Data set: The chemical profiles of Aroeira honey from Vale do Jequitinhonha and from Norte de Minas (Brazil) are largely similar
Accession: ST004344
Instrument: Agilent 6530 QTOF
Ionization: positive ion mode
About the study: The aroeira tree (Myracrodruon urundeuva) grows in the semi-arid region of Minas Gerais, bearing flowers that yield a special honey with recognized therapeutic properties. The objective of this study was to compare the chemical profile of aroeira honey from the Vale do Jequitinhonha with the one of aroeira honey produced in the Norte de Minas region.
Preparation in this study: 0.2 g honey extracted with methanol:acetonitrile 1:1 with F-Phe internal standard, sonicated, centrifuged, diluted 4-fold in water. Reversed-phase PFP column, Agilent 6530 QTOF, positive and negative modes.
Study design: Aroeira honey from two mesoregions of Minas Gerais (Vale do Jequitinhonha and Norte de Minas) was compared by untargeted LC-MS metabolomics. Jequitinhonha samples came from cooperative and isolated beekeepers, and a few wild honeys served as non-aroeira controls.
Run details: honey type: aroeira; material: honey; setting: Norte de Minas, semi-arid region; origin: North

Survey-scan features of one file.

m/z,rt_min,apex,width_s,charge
113.036,4.16,2.1e3,6,-
250.087,4.18,1.1e3,11,-
125.022,4.19,1.1e3,6,-
113.060,4.19,1.0e3,5,-
135.046,4.19,8.8e2,7,-
245.079,4.20,8.6e2,7,-
204.058,4.21,8.9e2,5,-
329.173,4.22,1.1e3,12,-
149.063,4.23,1.5e3,5,-
124.964,4.23,9.9e2,20,-
186.964,4.23,8.7e2,7,-
170.997,4.23,1.3e3,10,-
124.895,4.23,1.0e3,7,-
353.302,4.23,9.3e2,6,-
126.948,4.24,9.0e2,7,-
156.982,4.25,1.2e3,5,-
137.964,4.25,1.2e3,15,-
265.021,4.27,1.3e3,6,-
119.035,4.28,1.1e3,3,-
158.995,4.28,9.6e2,5,-
129.056,4.28,8.8e2,4,-
152.982,4.30,1.2e3,11,-
111.045,4.30,1.1e3,20,-
218.936,4.31,1.0e3,5,-
234.908,4.31,9.1e2,4,-
316.996,4.33,1.1e3,19,-
218.932,4.33,9.1e2,11,-
391.285,4.34,2.5e3,42,-
174.992,4.34,1.5e3,7,-
102.944,4.34,1.1e3,21,-
123.117,4.34,8.7e2,5,-
116.932,4.34,1.5e3,12,-
157.007,4.34,1.3e3,13,-
265.025,4.34,1.1e3,7,-
233.134,4.34,1.0e3,20,-
120.908,4.34,9.9e2,20,-
339.129,4.35,1.3e3,7,-
138.964,4.36,2.9e3,109,-
315.156,4.36,1.0e3,17,-
133.929,4.37,1.0e3,5,-
105.034,4.37,1.0e3,13,-
339.128,4.38,1.6e3,23,-
126.949,4.38,1.2e3,6,-
104.009,4.39,1.4e3,17,-
134.943,4.39,9.7e2,25,-
381.099,4.40,9.7e2,2,-
167.034,4.42,1.2e3,11,-
188.881,4.42,9.0e2,31,-
141.957,4.43,1.1e3,7,-
223.063,4.43,9.2e2,6,-
393.300,4.44,1.2e3,30,-
207.033,4.44,8.9e2,5,-
204.060,4.44,8.8e2,9,-
279.160,4.45,1.5e3,21,-
126.056,4.45,9.2e2,10,-
167.035,4.45,1.3e3,5,-
124.963,4.45,9.4e2,5,-
127.072,4.45,9.0e2,10,-
234.906,4.46,9.3e2,5,-
114.066,4.47,1.4e3,11,-
150.112,4.47,1.1e3,5,-
265.024,4.48,1.3e3,19,-
254.995,4.48,1.1e3,7,-
125.928,4.48,1.0e3,14,-
193.930,4.50,1.5e3,31,-
174.990,4.50,1.4e3,16,-
132.102,4.50,1.2e3,12,-
311.137,4.50,9.3e2,5,-
309.124,4.50,8.7e2,20,-
188.881,4.50,9.0e2,7,-
115.039,4.51,1.4e3,7,-
419.313,4.52,1.1e3,11,-
219.048,4.54,1.5e3,28,-
250.087,4.54,8.5e2,7,-
144.101,4.55,1.0e3,9,-
126.967,4.55,9.8e2,21,-
392.287,4.55,8.7e2,11,-
297.242,4.56,1.1e3,13,-
229.155,4.56,2.3e3,26,-
133.928,4.56,1.6e3,38,-
127.039,4.56,1.6e3,10,-
234.151,4.56,1.5e3,5,-
441.803,4.56,1.2e3,46,-
329.173,4.56,1.1e3,13,-
316.996,4.56,9.9e2,7,-
124.960,4.57,1.4e3,3,-
277.150,4.59,1.3e3,5,-
204.058,4.61,8.8e2,4,-
168.951,4.61,9.7e2,11,-
234.149,4.62,1.8e3,39,-
122.967,4.63,1.9e3,19,-
157.007,4.63,8.9e2,13,-
207.031,4.64,1.0e3,16,-
241.944,4.65,2.4e3,63,-
106.972,4.65,1.0e3,7,-
119.036,4.66,1.3e3,6,-
152.903,4.66,2.9e3,97,-
154.974,4.66,8.6e2,5,-
279.159,4.67,1.3e3,12,-
149.063,4.69,1.2e3,4,-
